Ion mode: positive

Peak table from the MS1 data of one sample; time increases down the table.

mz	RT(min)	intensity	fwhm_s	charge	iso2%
488.113	2.30	3.4e1	4	-	-
158.001	2.32	6.1e1	4	-	-
186.957	2.36	4.8e1	6	-	-
146.061	2.37	1.6e2	3	-	-
145.931	2.39	3.3e1	8	-	-
209.044	2.41	1.4e2	4	-	-
180.065	2.41	7.1e1	3	-	-
102.012	2.41	3.7e1	5	-	-
192.065	2.43	5.3e1	2	-	-
158.961	2.44	1.5e2	14	-	-
141.959	2.44	1.0e2	63	-	-
164.073	2.44	6.1e1	3	-	-
125.024	2.45	5.2e1	2	-	-
359.001	2.45	3.7e1	3	-	-
138.054	2.46	6.9e1	3	-	-
343.011	2.52	2.9e1	3	-	-
127.038	2.53	1.1e2	3	-	-
313.052	2.53	5.5e1	3	-	-
342.002	2.53	5.5e1	3	-	-
109.029	2.53	4.6e1	3	-	-
311.072	2.54	8.2e1	5	-	-
327.046	2.54	7.5e1	3	-	-
167.090	2.57	1.0e2	3	-	-
121.085	2.58	5.8e1	3	-	-
131.051	2.58	4.2e1	3	-	-
327.984	2.60	2.9e1	2	-	-
384.113	2.65	1.2e2	3	1	-
158.081	2.65	1.1e2	5	-	-
112.076	2.65	3.1e1	3	-	-
365.190	2.66	3.6e1	5	-	-
429.125	2.67	3.6e1	4	-	-
162.055	2.68	5.3e1	2	-	-
220.117	2.71	9.1e1	3	-	-
182.047	2.75	4.8e1	3	-	-
282.980	2.76	6.8e1	4	-	-
206.047	2.76	4.5e1	2	-	-
158.002	2.80	1.0e2	61	-	-
314.009	2.82	3.3e1	3	-	-
400.147	2.83	1.1e2	3	-	-
453.057	2.83	5.1e1	4	-	-
130.968	2.86	8.5e1	10	1	-
319.125	2.88	3.9e1	4	-	-
192.141	2.90	1.3e2	2	-	-
154.984	2.91	3.1e1	4	-	-
361.028	2.93	7.3e1	2	-	-
332.073	2.93	3.9e1	3	-	-
308.108	2.93	3.0e1	6	-	-
146.063	2.93	1.0e2	3	-	-
310.161	3.01	5.5e1	4	-	-
239.144	3.02	4.4e1	4	-	-
111.019	3.02	4.2e1	16	-	-
298.096	3.06	6.1e1	3	-	-
446.011	3.08	4.2e1	3	-	-
180.052	3.09	7.1e1	2	-	-
324.090	3.09	6.7e1	4	-	-
342.103	3.09	6.1e1	3	-	-
154.988	3.09	3.2e1	9	-	-
395.012	3.09	5.6e1	3	-	-
162.042	3.09	3.7e1	4	-	-
130.010	3.12	4.9e1	6	-	-
347.137	3.14	3.1e1	3	-	-
334.034	3.15	1.1e2	2	1	-
117.092	3.15	6.9e1	3	-	-
702.195	3.15	5.2e1	3	-	-
379.063	3.15	4.9e1	3	-	-
155.033	3.20	5.5e1	4	-	-
339.984	3.20	6.5e1	2	-	-
191.035	3.23	1.1e2	2	-	-
186.957	3.23	6.9e1	50	-	-
154.983	3.28	3.6e1	7	-	-
102.014	3.32	5.6e1	4	-	-
548.037	3.35	1.6e2	3	-	-
467.070	3.35	1.4e2	3	-	-
907.271	3.35	5.2e1	3	-	-
518.076	3.35	3.8e1	3	-	-
416.160	3.36	1.3e2	3	-	-
381.139	3.36	1.3e2	3	-	-
184.114	3.36	9.2e1	2	-	-
148.080	3.36	4.6e1	3	-	-
185.121	3.36	4.1e1	3	-	-
942.188	3.36	3.2e1	3	-	-
449.063	3.37	7.2e1	2	-	-
871.093	3.37	6.9e1	2	1	-
737.210	3.37	5.4e1	3	-	-
189.050	3.37	3.9e1	4	-	-
501.987	3.37	3.5e1	3	-	-
407.065	3.37	3.3e1	4	-	-
393.069	3.37	8.6e1	3	-	-
209.055	3.37	7.7e1	4	-	-
239.046	3.37	5.4e1	3	-	-
499.169	3.37	5.2e1	4	-	-
259.127	3.37	4.9e1	2	-	-
351.102	3.37	4.5e1	3	-	-
225.077	3.43	9.1e1	2	-	-
369.116	3.48	5.4e1	10	-	-
111.978	3.49	3.1e1	4	-	-
249.085	3.50	1.5e2	3	-	-
130.967	3.51	8.0e1	28	-	-
111.019	3.53	5.4e1	40	-	-
154.990	3.54	3.0e1	10	-	-
